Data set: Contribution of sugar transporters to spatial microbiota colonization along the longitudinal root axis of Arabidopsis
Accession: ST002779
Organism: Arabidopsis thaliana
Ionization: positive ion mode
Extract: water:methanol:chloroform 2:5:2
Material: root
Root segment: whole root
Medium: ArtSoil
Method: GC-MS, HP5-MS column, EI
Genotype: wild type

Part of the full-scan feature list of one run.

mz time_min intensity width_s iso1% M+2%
244.096 14.67 5.9e3 2 - -
230.124 14.67 3.3e3 2 - -
156.125 14.68 1.3e4 2 - -
174.118 14.68 1.1e4 2 - -
317.235 14.68 3.9e3 2 - -
205.112 14.69 2.2e4 3 20 -
273.122 14.69 5.9e3 2 - -
303.129 14.70 1.1e4 2 26 -
406.190 14.70 3.0e3 2 31 13
172.102 14.70 4.5e3 2 - -
305.146 14.71 2.9e3 2 - -
204.106 14.71 2.4e4 2 - -
218.116 14.71 9.9e3 2 - -
361.177 14.71 5.5e3 1 33 -
219.110 14.71 3.8e3 2 - -
450.225 14.71 3.7e3 2 47 23
110.025 14.72 1.4e4 1 7 -
189.085 14.72 6.4e3 1 - -
169.073 14.72 3.1e3 2 - -
242.075 14.74 4.4e3 1 - -
389.161 14.74 3.0e3 2 39 21
299.248 14.75 1.2e4 2 26 8
117.040 14.75 2.3e4 3 13 -
129.041 14.75 9.5e3 2 - -
324.167 14.77 4.7e3 2 - -
294.126 14.77 2.7e3 2 - -
191.097 14.77 4.3e3 2 24 -
129.075 14.78 2.3e4 2 - -
160.084 14.78 2.2e4 2 20 7
103.060 14.78 1.5e4 2 12 -
229.114 14.78 1.1e4 2 - -
89.044 14.78 9.9e3 2 11 -
189.083 14.78 9.6e3 2 - -
201.110 14.78 5.0e3 1 - -
277.155 14.78 4.4e3 2 - -
291.135 14.78 4.3e3 2 - -
83.053 14.78 3.4e3 2 - -
133.057 14.78 8.8e3 2 - -
233.131 14.78 4.5e3 2 - -
307.164 14.78 4.0e3 2 - -
105.074 14.78 3.9e3 2 12 -
100.059 14.78 3.8e3 2 - -
230.116 14.78 3.2e3 2 - -
221.092 14.78 3.1e3 3 - -
130.074 14.78 5.2e3 2 - -
305.152 14.78 4.4e3 1 - -
202.111 14.79 4.3e3 2 - -
218.109 14.82 1.8e4 2 21 10
179.094 14.82 2.7e3 2 - -
204.106 14.89 1.5e4 2 - -
117.041 14.89 1.3e4 2 10 11
244.097 14.89 1.3e4 2 19 -
89.044 14.89 6.7e3 2 - -
133.042 14.89 5.3e3 2 - -
129.041 14.89 3.6e3 2 - -
221.092 14.89 3.3e3 3 - -
129.076 14.89 9.5e3 2 - -
103.060 14.89 7.6e3 2 15 -
307.166 14.89 7.0e3 2 32 19
189.084 14.89 6.6e3 2 23 -
206.114 14.89 5.7e3 2 - -
331.168 14.89 5.4e3 2 33 20
229.115 14.89 4.3e3 2 - -
345.184 14.89 3.1e3 2 - -
157.073 14.89 1.3e4 2 15 9
191.097 14.89 5.7e3 2 23 11
305.152 14.89 4.2e3 3 - -
421.221 14.89 2.8e3 2 32 18
333.149 14.95 1.3e4 2 31 15
160.084 14.95 4.4e3 2 20 -
243.127 14.98 1.8e4 1 24 -
189.085 14.98 1.3e4 2 - -
117.041 14.98 1.1e4 2 14 -
219.116 14.98 1.1e4 2 - -
169.073 14.98 9.6e3 1 - -
305.152 14.98 8.4e3 2 - -
69.034 14.98 7.8e3 1 - -
143.058 14.98 7.2e3 2 16 -
257.111 14.98 6.2e3 2 30 -
271.128 14.98 6.1e3 2 18 -
157.073 14.98 5.7e3 2 18 57
381.128 14.98 5.2e3 2 29 53
331.167 14.98 4.7e3 2 - -
163.069 14.98 4.4e3 2 - -
89.044 14.98 4.3e3 4 - -
113.045 14.98 4.1e3 1 - -
259.125 14.98 4.0e3 1 - -
101.041 14.98 3.8e3 1 - -
167.019 14.98 3.7e3 2 - -
229.115 14.98 3.3e3 2 - -
231.112 14.98 3.3e3 2 - -
220.119 14.98 3.2e3 2 - -
307.154 14.98 3.1e3 2 - -
155.061 14.98 3.0e3 2 - -
135.010 14.98 2.9e3 2 - -
233.112 14.98 2.9e3 2 27 -
151.046 14.98 2.8e3 2 - -
451.234 14.98 2.2e4 1 40 20
291.137 14.98 2.0e4 1 30 15
435.203 14.98 1.8e4 1 40 23
319.164 14.98 1.5e4 2 33 14
129.041 14.98 1.5e4 2 - -
205.110 14.98 1.2e4 2 - -
133.052 14.98 1.2e4 1 - -
133.019 14.98 9.5e3 1 - -
92.995 14.98 8.8e3 2 7 40
203.099 14.98 8.2e3 2 - -
361.180 14.98 8.0e3 1 - -
345.150 14.98 7.7e3 1 34 25
130.074 14.98 5.2e3 2 - -
215.100 14.98 4.9e3 2 - -
306.157 14.98 4.5e3 2 - -
317.154 14.98 4.5e3 2 - -
206.107 14.98 4.3e3 2 - -
360.172 14.98 3.9e3 1 - -
150.056 14.98 3.9e3 3 - -
81.037 14.98 3.5e3 1 - -
190.088 14.98 3.5e3 2 - -
334.179 14.98 3.2e3 1 - -
245.118 14.98 3.1e3 1 - -
362.179 14.98 3.1e3 2 - -
231.108 14.98 3.0e3 2 - -
242.123 14.98 2.8e3 2 - -
450.221 14.99 3.7e3 2 - -
221.093 15.00 1.0e4 3 25 -
281.061 15.00 2.4e4 2 26 18
503.125 15.00 1.2e4 2 54 39
429.104 15.00 1.0e4 2 44 30
341.030 15.00 8.8e3 2 38 27
207.041 15.00 6.9e3 3 19 -
415.051 15.00 5.4e3 2 42 28
460.971 15.00 2.7e3 2 - -
355.081 15.01 8.2e3 2 35 28
217.112 15.05 1.3e4 1 - -
129.042 15.06 4.2e3 2 - -
218.116 15.06 3.6e3 3 - -
131.077 15.06 5.5e3 2 - -
116.056 15.06 4.8e3 2 - -
316.185 15.06 2.7e3 2 - -
129.073 15.06 3.0e3 4 - -
226.134 15.06 2.8e3 2 - -
319.166 15.07 2.8e3 3 30 19
333.153 15.08 2.7e3 3 33 -
331.166 15.12 3.9e3 4 - -
217.113 15.16 1.8e4 1 - -
227.108 15.16 4.0e3 2 - -
333.149 15.19 6.4e3 2 31 16
292.144 15.19 6.2e3 2 - -
319.167 15.19 4.5e3 3 29 -
157.073 15.21 3.0e3 3 - -
129.075 15.22 6.8e3 2 - -
133.037 15.22 4.2e3 1 - -
305.152 15.22 4.0e3 5 - -
435.202 15.22 3.3e3 2 46 -
129.041 15.22 3.2e3 2 - -
361.178 15.22 3.1e3 2 - -
190.085 15.22 3.1e3 2 - -
189.083 15.22 1.3e4 2 - -
117.041 15.22 5.1e3 3 - -
203.097 15.22 2.7e3 2 - -
231.099 15.22 2.7e3 1 - -
201.090 15.26 4.2e3 2 22 -
117.075 15.26 4.5e3 2 - -
291.142 15.26 7.2e3 2 - -
157.108 15.26 4.0e3 2 - -
361.182 15.29 3.3e3 4 39 22
217.110 15.30 1.1e4 3 - -
218.116 15.30 3.6e3 6 - -
237.140 15.31 4.8e3 2 23 -
293.204 15.31 2.5e4 2 23 7
129.073 15.32 2.7e3 4 - -
129.042 15.33 5.4e3 4 - -
311.250 15.33 3.0e3 2 - -
189.090 15.35 2.8e3 4 - -
110.025 15.36 2.9e3 2 - -
327.126 15.36 3.1e3 2 26 -
332.167 15.36 2.7e3 3 - -
129.046 15.37 4.9e3 1 - -
311.252 15.37 2.8e3 1 - -
174.119 15.38 7.6e3 2 22 8
117.073 15.41 5.1e3 2 - -
286.267 15.42 3.1e3 2 29 -
150.060 15.42 2.8e3 2 - -
189.083 15.43 2.4e4 2 22 -
433.188 15.43 2.1e4 2 41 -
129.076 15.43 2.0e4 2 - -
359.165 15.43 1.8e4 2 34 18
117.041 15.43 1.6e4 2 11 12
103.061 15.43 1.4e4 2 12 -
331.169 15.43 1.4e4 2 31 -
435.198 15.43 1.3e4 2 38 21
204.106 15.43 1.3e4 4 - -
191.097 15.43 1.2e4 2 17 -
143.058 15.43 1.0e4 2 14 11
229.116 15.43 9.7e3 2 - -
133.051 15.43 9.3e3 2 - -
345.149 15.43 7.3e3 2 33 22
291.136 15.43 6.2e3 2 - -
245.111 15.43 4.9e3 2 28 25
379.174 15.43 3.7e3 2 32 24
